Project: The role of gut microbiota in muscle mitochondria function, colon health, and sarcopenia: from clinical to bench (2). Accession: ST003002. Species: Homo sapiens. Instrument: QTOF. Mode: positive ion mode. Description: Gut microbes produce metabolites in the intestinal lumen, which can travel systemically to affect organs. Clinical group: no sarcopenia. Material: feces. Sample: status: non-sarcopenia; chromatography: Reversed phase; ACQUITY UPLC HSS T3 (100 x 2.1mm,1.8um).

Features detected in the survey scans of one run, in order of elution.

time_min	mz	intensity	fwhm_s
5.54	683.423	1.1e3	3
5.54	850.509	1.1e3	3
5.54	684.214	1.0e3	3
5.54	682.432	7.8e2	3
5.54	683.623	7.3e2	3
5.54	683.024	6.6e2	2
5.54	682.634	5.2e2	3
5.54	687.408	5.0e2	2
5.54	854.501	5.0e2	3
5.54	683.823	5.0e2	2
5.54	684.616	5.0e2	3
5.54	863.004	4.9e2	2
5.54	854.012	4.8e2	2
5.54	853.255	4.7e2	2
5.54	865.508	4.4e2	2
5.54	844.984	3.7e2	2
5.55	861.026	1.6e3	3
5.55	692.028	1.1e3	3
5.55	859.035	1.1e3	3
5.55	692.228	1.1e3	3
5.55	701.234	1.0e3	3
5.55	861.518	9.8e2	3
5.55	692.428	9.0e2	3
5.55	693.019	9.0e2	3
5.55	691.828	8.7e2	3
5.55	693.220	8.0e2	3
5.55	692.820	7.5e2	3
5.55	684.414	7.0e2	3
5.55	876.764	6.2e2	3
5.55	865.758	6.1e2	3
5.55	691.438	5.8e2	2
5.55	684.017	5.8e2	3
5.55	864.264	5.2e2	2
5.55	696.214	5.2e2	2
5.55	690.835	5.1e2	2
5.55	682.030	4.6e2	3
5.55	702.426	4.1e2	2
5.55	693.621	3.5e2	2
5.55	702.816	3.5e2	2
5.55	871.283	1.5e3	3
5.55	872.771	1.3e3	3
5.55	870.041	1.1e3	3
5.55	702.025	1.1e3	3
5.55	691.237	1.1e3	3
5.55	700.634	1.0e3	3
5.55	701.825	9.4e2	3
5.55	691.036	9.3e2	3
5.55	699.840	8.9e2	3
5.55	700.042	8.4e2	3
5.55	702.225	8.0e2	3
5.55	701.625	7.4e2	3
5.55	699.640	6.9e2	2
5.55	864.517	6.5e2	3
5.55	693.420	6.0e2	3
5.55	700.243	5.9e2	3
5.55	875.523	5.8e2	2
5.55	701.434	5.5e2	2
5.55	700.444	5.3e2	2
5.55	713.824	5.0e2	3
5.55	876.516	4.7e2	2
5.55	705.019	4.5e2	2
5.55	875.270	4.4e2	2
5.55	705.219	4.1e2	3
5.55	709.251	4.1e2	2
5.55	694.013	4.0e2	2
5.55	704.026	3.0e2	3
5.55	695.422	2.9e2	2
5.56	709.839	1.6e3	3
5.56	700.833	1.6e3	3
5.56	709.639	1.5e3	3
5.56	882.290	1.4e3	3
5.56	883.778	1.3e3	3
5.56	701.033	1.3e3	3
5.56	473.133	1.1e3	3
5.56	710.830	1.1e3	3
5.56	708.646	1.1e3	3
5.56	710.630	1.1e3	3
5.56	710.040	1.0e3	3
5.56	708.848	9.9e2	3
5.56	710.431	8.7e2	3
5.56	468.178	8.7e2	3
5.56	881.048	8.4e2	3
5.56	709.439	8.3e2	3
5.56	709.050	7.8e2	3
5.56	451.150	6.4e2	2
5.56	887.772	6.4e2	2
5.56	886.529	6.3e2	2
5.56	711.030	6.2e2	2
5.56	886.781	6.2e2	3
5.56	711.423	5.1e2	2
5.56	708.446	5.0e2	3
5.56	874.011	4.2e2	2
5.56	887.521	4.2e2	2
5.56	713.625	4.0e2	2
5.57	892.305	1.5e3	3
5.57	718.444	1.5e3	3
5.57	893.295	1.3e3	3
5.57	894.784	1.3e3	3
5.57	718.645	1.2e3	3
5.57	719.436	1.2e3	3
